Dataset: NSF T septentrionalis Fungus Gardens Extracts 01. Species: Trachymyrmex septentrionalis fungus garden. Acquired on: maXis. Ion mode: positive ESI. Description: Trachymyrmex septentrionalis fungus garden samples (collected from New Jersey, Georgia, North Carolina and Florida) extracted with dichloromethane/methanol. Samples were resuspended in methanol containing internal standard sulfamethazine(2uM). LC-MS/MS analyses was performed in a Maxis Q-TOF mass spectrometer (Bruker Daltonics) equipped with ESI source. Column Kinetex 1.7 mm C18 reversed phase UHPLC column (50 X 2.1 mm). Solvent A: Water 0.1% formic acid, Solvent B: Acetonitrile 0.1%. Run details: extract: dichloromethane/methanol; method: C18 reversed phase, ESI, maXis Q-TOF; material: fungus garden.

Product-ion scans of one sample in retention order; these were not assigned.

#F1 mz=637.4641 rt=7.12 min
338.2441 = 100
225.1587 = 48
423.2969 = 35
339.2470 = 32
197.1656 = 26
211.1444 = 21
324.2265 = 19
215.1752 = 16
247.2047 = 13
424.2979 = 11
291.2308 = 10
409.2796 = 7
325.2292 = 6
248.2100 = 6

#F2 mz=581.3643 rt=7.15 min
270.1442 = 100
383.2280 = 23
256.1298 = 17
271.1465 = 16
242.1497 = 11
211.1434 = 10
296.1959 = 9
185.0946 = 9
355.2349 = 7
384.2271 = 6
214.1545 = 6
355.1982 = 5
228.1347 = 5
381.2461 = 4

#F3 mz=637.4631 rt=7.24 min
324.2267 = 100
338.2419 = 50
225.1590 = 30
211.1442 = 30
325.2274 = 22
229.1902 = 22
423.2945 = 21
197.1670 = 17
409.2792 = 16
247.2020 = 12
183.1483 = 11
310.2110 = 11
339.2437 = 7
410.2819 = 7

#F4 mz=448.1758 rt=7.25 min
448.1759 = 100
404.1858 = 57
300.0489 = 16
191.1448 = 14
269.1522 = 7
199.1102 = 6
405.1969 = 6
227.1075 = 6
260.0194 = 5
232.0398 = 4
175.1143 = 4
301.0509 = 3
283.1731 = 3
209.0966 = 3

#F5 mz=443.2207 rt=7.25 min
272.0585 = 100
382.2044 = 67
210.0586 = 42
228.0677 = 37
184.0455 = 28
383.2029 = 26
273.0575 = 21
231.0815 = 18
265.1547 = 15
291.2298 = 14
357.2616 = 14
409.3048 = 13
249.0897 = 13
385.3081 = 13

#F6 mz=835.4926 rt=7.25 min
384.2126 = 100
271.1282 = 85
469.2644 = 48
385.2168 = 19
367.2338 = 15
356.2163 = 15
467.3115 = 15
470.2669 = 14
282.1794 = 13
272.1310 = 8
448.1740 = 7
468.3161 = 5
328.1854 = 4
383.2302 = 4

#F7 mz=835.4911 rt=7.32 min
398.2279 = 100
285.1441 = 97
483.2810 = 47
399.2321 = 22
271.1284 = 19
384.2116 = 19
286.1475 = 13
484.2815 = 12
469.2639 = 11
353.2178 = 10
268.1652 = 9
448.1727 = 9
370.2318 = 8
342.1987 = 6

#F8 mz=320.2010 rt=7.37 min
175.0587 = 100
189.0695 = 63
259.1552 = 38
187.1460 = 36
273.2594 = 36
304.1170 = 34
217.1109 = 34
283.2409 = 34
231.2159 = 33
197.1393 = 29
207.2081 = 29
246.1482 = 28
300.0947 = 27
257.2738 = 27

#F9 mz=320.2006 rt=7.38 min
175.0589 = 100
255.2058 = 100
245.1338 = 93
231.1203 = 81
265.1990 = 74
175.1482 = 72
303.2107 = 68
167.9915 = 62
203.0870 = 55
187.1500 = 55
259.1488 = 52
201.1616 = 52
269.2238 = 51
238.1227 = 48

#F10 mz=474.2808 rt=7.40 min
357.1277 = 100
358.1314 = 28
329.1307 = 22
229.1019 = 11
341.1348 = 11
382.1458 = 10
353.1278 = 10
339.1175 = 8
359.1347 = 7
281.0977 = 7
331.1363 = 7
317.1364 = 7
343.1425 = 7
354.1387 = 7

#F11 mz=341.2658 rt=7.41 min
341.2659 = 100
258.1846 = 40
259.1854 = 9
265.1600 = 8
283.2630 = 5
187.1086 = 4
223.1468 = 3
223.1115 = 2
236.1104 = 2
339.2832 = 2
229.0948 = 2
181.0999 = 1
179.0897 = 1
183.1151 = 1

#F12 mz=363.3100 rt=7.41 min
286.0362 = 100
280.1684 = 52
260.0209 = 43
183.0792 = 22
308.2940 = 19
199.0467 = 19
182.0701 = 13
271.1151 = 13
197.0936 = 13
340.3273 = 12
261.0190 = 11
166.9810 = 11
361.2671 = 11
227.0991 = 11

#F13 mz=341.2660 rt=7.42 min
341.2652 = 100
265.1582 = 19
258.1857 = 6
187.1113 = 2
223.1106 = 2
266.1633 = 2
325.2159 = 1
167.9979 = 1
237.1650 = 1
247.1465 = 1
195.1173 = 1
249.0194 = 1
339.2253 = 1
207.1218 = 1

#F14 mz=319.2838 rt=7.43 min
257.2283 = 100
271.2347 = 93
203.0859 = 69
231.1255 = 68
255.2068 = 67
273.2210 = 61
213.1611 = 58
245.1395 = 57
187.1446 = 54
189.0760 = 43
302.2117 = 43
235.1009 = 35
217.1358 = 34
247.1697 = 34

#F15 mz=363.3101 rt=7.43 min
308.2912 = 100
280.1705 = 98
283.2657 = 83
286.0361 = 73
195.1031 = 70
252.2372 = 67
231.0814 = 62
245.0940 = 60
329.1313 = 58
203.0818 = 57
260.0189 = 57
166.9992 = 56
359.1268 = 52
361.1594 = 51

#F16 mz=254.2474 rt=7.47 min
254.2461 = 100
185.1324 = 30
199.1469 = 26
182.1110 = 19
199.9632 = 15
197.1291 = 15
211.1464 = 14
225.1613 = 14
173.1256 = 13
224.1544 = 12
171.1176 = 10
195.1189 = 10
239.1233 = 10
209.1219 = 9

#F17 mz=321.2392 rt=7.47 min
321.2423 = 100
189.0753 = 61
260.1547 = 50
213.1641 = 50
191.0855 = 40
199.1450 = 30
231.1154 = 29
203.1864 = 29
273.2578 = 28
256.2160 = 27
243.2168 = 26
243.1740 = 26
227.1755 = 25
219.2065 = 24

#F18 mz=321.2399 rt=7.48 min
187.1490 = 100
271.2430 = 91
319.2118 = 65
273.2528 = 62
275.2398 = 61
197.1354 = 54
240.1714 = 52
212.1557 = 50
245.1382 = 48
302.2054 = 46
217.1983 = 45
261.1656 = 45
248.1441 = 42
186.0509 = 42

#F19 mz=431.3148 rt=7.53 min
371.2947 = 100
431.3180 = 93
262.0388 = 80
429.3155 = 61
413.3000 = 59
395.2907 = 59
229.1584 = 54
253.1566 = 51
271.1675 = 51
369.3140 = 41
367.3022 = 37
227.1415 = 30
217.1253 = 30
414.3025 = 26

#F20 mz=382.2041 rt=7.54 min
380.3257 = 100
274.1606 = 86
362.3422 = 62
228.0677 = 50
248.1084 = 49
257.2271 = 42
286.1618 = 34
275.1604 = 32
364.1176 = 30
300.0654 = 29
296.2387 = 26
211.1472 = 26
219.1657 = 26
270.1546 = 26

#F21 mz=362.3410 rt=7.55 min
308.2922 = 100
229.1015 = 92
283.2641 = 87
362.3446 = 84
340.3161 = 74
360.2384 = 71
247.1110 = 67
216.0917 = 63
280.1730 = 60
195.1039 = 54
231.1145 = 40
245.0934 = 36
302.1932 = 35
226.2233 = 33

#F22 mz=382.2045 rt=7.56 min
274.1612 = 100
362.3445 = 41
257.2274 = 33
380.3313 = 33
231.1180 = 29
234.0954 = 24
235.1559 = 23
219.1150 = 22
245.2288 = 21
217.1029 = 21
237.1634 = 21
380.2470 = 20
259.2417 = 20
364.1158 = 20

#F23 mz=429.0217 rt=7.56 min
262.0357 = 100
263.0385 = 15
167.9946 = 12
234.0396 = 9
264.0302 = 5
314.2567 = 2
235.0428 = 2
211.1472 = 2
217.1551 = 2
271.1640 = 2
229.1223 = 2
191.1197 = 2
216.0969 = 1
349.1542 = 1

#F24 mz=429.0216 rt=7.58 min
262.0356 = 100
167.9932 = 16
263.0333 = 13
231.1150 = 5
245.0963 = 5
234.0391 = 4
426.0641 = 4
235.0547 = 4
277.1824 = 3
320.2458 = 3
427.2462 = 3
426.3637 = 3
266.1898 = 3
247.9476 = 3

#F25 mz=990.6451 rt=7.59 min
990.6454 = 100
988.6295 = 3
744.4944 = 2
613.3677 = 2
745.5032 = 2
931.6273 = 2
440.2496 = 1
930.6340 = 1
377.3148 = 1
614.3745 = 1
381.2459 = 1
422.3031 = 1
540.4319 = 1
721.4652 = 1

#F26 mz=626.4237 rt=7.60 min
296.1980 = 100
211.1451 = 63
381.2500 = 37
325.2159 = 35
324.2289 = 24
297.2011 = 22
183.1492 = 20
382.2551 = 15
212.1487 = 15
545.3942 = 13
359.1834 = 12
626.4162 = 10
268.2039 = 9
348.2842 = 9

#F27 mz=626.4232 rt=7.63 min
296.1956 = 100
211.1444 = 62
325.2152 = 33
381.2545 = 33
183.1494 = 27
297.1971 = 26
324.2275 = 23
382.2555 = 20
231.1176 = 19
567.1951 = 18
568.1956 = 17
409.2794 = 17
407.2346 = 16
295.0365 = 14

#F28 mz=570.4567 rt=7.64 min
371.2276 = 100
354.2249 = 58
239.1440 = 56
283.1761 = 30
340.3112 = 29
567.3652 = 27
308.1462 = 25
373.2307 = 25
368.3507 = 24
271.1390 = 21
177.1226 = 20
290.1407 = 20
288.1788 = 19
568.3356 = 19

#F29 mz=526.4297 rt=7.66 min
526.4238 = 100
327.2027 = 15
389.7377 = 12
444.3463 = 8
283.1734 = 8
239.1427 = 8
235.0698 = 5
229.0960 = 5
247.1059 = 5
259.0377 = 5
523.2853 = 5
426.3418 = 5
473.8163 = 5
236.1569 = 5

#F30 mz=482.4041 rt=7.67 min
464.2414 = 100
371.2176 = 97
480.2712 = 77
479.2673 = 76
372.2202 = 53
283.1697 = 52
465.2448 = 41
270.2203 = 40
353.2040 = 37
195.1235 = 31
349.1766 = 27
354.2155 = 23
359.1892 = 23
326.2157 = 23

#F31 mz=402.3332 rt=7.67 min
402.3325 = 100
400.3185 = 28
322.1786 = 15
265.0570 = 10
320.2535 = 9
273.2162 = 9
275.2372 = 8
191.1405 = 7
400.2739 = 7
371.1396 = 6
203.0963 = 6
311.1698 = 6
197.1354 = 6
217.1626 = 6

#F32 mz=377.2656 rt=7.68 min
294.1823 = 100
377.2629 = 88
248.1092 = 82
300.0508 = 49
277.2123 = 43
348.1976 = 37
362.1647 = 32
375.1613 = 32
262.1291 = 29
194.0957 = 27
295.1906 = 27
206.1073 = 27
271.1140 = 26
233.0913 = 26

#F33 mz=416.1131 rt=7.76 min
167.9940 = 100
229.1005 = 44
247.1105 = 40
265.1572 = 21
231.1158 = 20
168.9954 = 19
365.2125 = 14
230.1097 = 13
228.1026 = 12
249.1205 = 12
169.9967 = 11
396.2151 = 10
270.1445 = 10
311.1505 = 10

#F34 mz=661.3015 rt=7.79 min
661.3021 = 100
455.1312 = 16
605.2298 = 13
362.3410 = 8
307.2002 = 5
659.4942 = 4
641.3317 = 4
606.2345 = 3
371.2359 = 3
335.2411 = 3
625.3875 = 3
363.3403 = 3
261.0865 = 3
360.1882 = 3

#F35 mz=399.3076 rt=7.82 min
399.3089 = 100
397.3617 = 4
396.3683 = 4
337.2585 = 3
215.0902 = 3
239.1765 = 3
231.1165 = 3
315.1346 = 3
225.0752 = 3
296.1934 = 3
279.1487 = 2
199.1458 = 2
372.3119 = 2
284.1637 = 2

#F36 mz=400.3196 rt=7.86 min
400.3172 = 100
398.3748 = 54
183.1153 = 21
319.3101 = 19
199.1489 = 17
249.1610 = 12
251.1796 = 10
179.0902 = 10
337.2499 = 10
255.2057 = 10
218.0997 = 9
397.3649 = 9
312.2429 = 9
257.2271 = 8

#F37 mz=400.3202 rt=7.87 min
400.3176 = 100
183.1163 = 64
398.3702 = 48
181.0993 = 29
199.1473 = 26
231.1161 = 25
197.1301 = 21
206.1055 = 19
398.3168 = 18
221.1358 = 18
260.2075 = 17
235.1374 = 14
273.2208 = 13
336.2313 = 13

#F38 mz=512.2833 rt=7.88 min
512.2806 = 100
407.2593 = 52
408.2626 = 17
387.7440 = 8
494.2688 = 7
231.1209 = 4
409.2614 = 3
480.8039 = 3
474.2193 = 3
359.3072 = 3
388.2348 = 3
357.2906 = 3
347.1687 = 3
224.1154 = 3

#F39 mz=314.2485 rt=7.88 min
314.2477 = 100
188.1053 = 14
189.1151 = 12
296.2907 = 8
233.1287 = 7
186.0920 = 6
238.2717 = 6
230.1484 = 6
217.1868 = 6
181.1044 = 5
312.2629 = 5
211.1230 = 5
312.2263 = 5
206.1501 = 5

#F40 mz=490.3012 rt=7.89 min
293.1949 = 100
270.2201 = 72
311.2033 = 55
369.2840 = 44
181.1032 = 33
312.2046 = 32
213.1958 = 31
368.2549 = 26
357.1412 = 25
231.2048 = 24
197.1325 = 23
274.0760 = 23
255.1667 = 23
253.1931 = 22

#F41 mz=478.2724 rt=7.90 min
341.1321 = 100
245.0985 = 87
217.0985 = 87
359.1411 = 59
263.1045 = 45
342.1377 = 33
229.1001 = 28
360.1479 = 27
202.0782 = 26
379.1670 = 23
343.1495 = 22
231.1166 = 21
230.1033 = 19
311.2364 = 18

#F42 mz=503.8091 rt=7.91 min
380.7340 = 100
473.7987 = 56
381.2360 = 48
474.2909 = 31
381.7382 = 23
317.1847 = 22
255.1723 = 18
389.7397 = 15
371.7289 = 13
474.8035 = 12
501.3256 = 12
501.2498 = 12
270.2120 = 10
410.7473 = 8

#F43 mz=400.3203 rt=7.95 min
257.1894 = 100
400.3163 = 89
215.1439 = 72
398.3757 = 31
239.1778 = 25
235.1321 = 21
197.1361 = 18
198.1353 = 17
183.1126 = 16
213.1627 = 15
181.1056 = 14
330.2778 = 14
258.1866 = 12
169.1003 = 10

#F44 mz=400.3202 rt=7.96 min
257.1888 = 100
400.3167 = 75
215.1444 = 41
398.3790 = 40
183.1146 = 27
258.1940 = 22
197.1326 = 18
216.1452 = 18
235.1355 = 16
239.1794 = 15
330.2842 = 14
199.1440 = 12
171.1216 = 11
344.3011 = 11

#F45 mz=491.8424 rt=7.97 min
270.2163 = 100
369.2854 = 56
482.3654 = 29
359.1406 = 21
368.2525 = 16
341.1354 = 15
173.1344 = 13
284.1981 = 12
340.2645 = 12
245.0970 = 12
185.1306 = 11
255.1669 = 11
341.2158 = 10
342.1347 = 10

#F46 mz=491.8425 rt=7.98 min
341.1304 = 100
359.1452 = 94
270.2165 = 58
245.0972 = 56
482.3667 = 52
369.2853 = 47
360.1454 = 46
293.1924 = 44
342.1362 = 40
244.1131 = 25
271.2206 = 22
340.2524 = 21
370.2939 = 20
413.2469 = 19

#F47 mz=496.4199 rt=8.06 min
217.0992 = 100
239.1448 = 84
247.1127 = 82
478.2192 = 58
494.2532 = 51
231.1146 = 51
229.1028 = 39
355.2191 = 34
283.1760 = 33
215.0852 = 32
279.1797 = 31
494.3677 = 25
191.0845 = 23
225.0990 = 23

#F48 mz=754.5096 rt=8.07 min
754.5039 = 100
367.2635 = 92
184.0740 = 72
669.5309 = 63
671.5207 = 59
255.1369 = 50
211.1114 = 50
750.6241 = 47
277.2136 = 43
323.2329 = 39
237.1250 = 38
219.1742 = 37
387.7378 = 37
385.2526 = 33

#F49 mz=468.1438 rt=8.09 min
364.0815 = 100
468.1435 = 70
368.3518 = 60
311.2923 = 41
365.0855 = 24
369.3530 = 17
287.1433 = 9
366.0796 = 9
390.1023 = 9
466.2519 = 8
253.1938 = 7
286.0362 = 6
260.0205 = 6
328.3186 = 6

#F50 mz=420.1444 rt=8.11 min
284.0559 = 100
285.0601 = 16
286.0535 = 11
250.0672 = 5
418.1866 = 5
167.9927 = 4
191.1410 = 3
224.0506 = 3
193.0994 = 3
363.3415 = 2
362.3452 = 2
251.0751 = 2
192.1473 = 1
403.1335 = 1

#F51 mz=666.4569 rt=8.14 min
219.1746 = 100
382.3076 = 87
255.1418 = 80
211.1120 = 70
237.1291 = 66
209.1007 = 45
367.2619 = 39
277.2166 = 38
666.4481 = 34
323.2343 = 33
299.1638 = 32
358.3066 = 31
386.2456 = 31
383.3112 = 28

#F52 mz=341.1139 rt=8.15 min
259.0351 = 100
226.0557 = 19
260.0382 = 18
339.2689 = 12
261.0334 = 7
175.1369 = 3
233.2279 = 3
206.1006 = 2
227.0615 = 2
225.0461 = 2
282.2811 = 1
174.1250 = 1

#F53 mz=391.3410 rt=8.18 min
223.1405 = 100
250.1699 = 66
251.1768 = 58
235.1483 = 41
207.1193 = 37
265.1555 = 35
208.1136 = 27
234.1387 = 26
209.1320 = 25
249.1687 = 24
195.1158 = 22
375.3079 = 22
267.1761 = 15
194.1008 = 13

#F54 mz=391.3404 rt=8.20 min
249.1620 = 100
223.1361 = 48
250.1719 = 42
235.1499 = 38
224.1383 = 35
251.0466 = 31
195.1131 = 24
222.1345 = 23
234.1402 = 21
265.1578 = 21
259.1314 = 20
375.3035 = 19
193.0986 = 18
231.1216 = 15

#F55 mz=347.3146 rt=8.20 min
272.1424 = 100
335.1691 = 71
259.2412 = 56
260.2480 = 40
299.2777 = 37
175.0565 = 27
267.2054 = 26
189.1601 = 25
229.1057 = 22
173.1304 = 21
285.2166 = 18
204.1404 = 17
329.1276 = 17
217.1967 = 17

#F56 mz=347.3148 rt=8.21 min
259.2416 = 100
272.1451 = 80
335.1634 = 64
215.0844 = 36
185.1324 = 27
267.2038 = 25
203.0907 = 22
229.0996 = 20
204.0860 = 19
219.1786 = 19
217.1051 = 18
189.1624 = 16
230.1081 = 16
216.0943 = 15

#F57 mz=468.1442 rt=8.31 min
364.0829 = 100
301.1578 = 54
468.1419 = 42
223.1121 = 20
260.0184 = 20
390.0983 = 14
197.0945 = 14
365.0848 = 13
302.1609 = 13
286.0383 = 12
287.1403 = 12
303.0964 = 10
311.2962 = 10
368.3514 = 9

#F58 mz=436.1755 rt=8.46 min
418.1643 = 100
185.1321 = 47
167.9945 = 45
436.1747 = 35
419.1689 = 31
232.0246 = 20
416.1504 = 18
211.1484 = 13
420.1686 = 10
251.1787 = 9
183.1172 = 8
169.9891 = 6
168.9959 = 6
417.1502 = 6

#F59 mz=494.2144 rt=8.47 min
265.1584 = 100
343.2055 = 42
266.1617 = 18
344.2082 = 11
283.2625 = 10
223.1126 = 3
284.2648 = 2
225.1280 = 2
237.1656 = 2
209.0950 = 2
195.1163 = 2
476.2352 = 2
492.2705 = 1
187.1126 = 1

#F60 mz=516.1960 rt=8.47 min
365.1870 = 100
516.1974 = 86
366.1922 = 19
173.1326 = 7
255.2087 = 5
367.1974 = 4
265.1583 = 4
384.3252 = 3
237.1170 = 3
219.1149 = 3
385.3332 = 3
353.2340 = 3
256.0919 = 2
399.1221 = 2
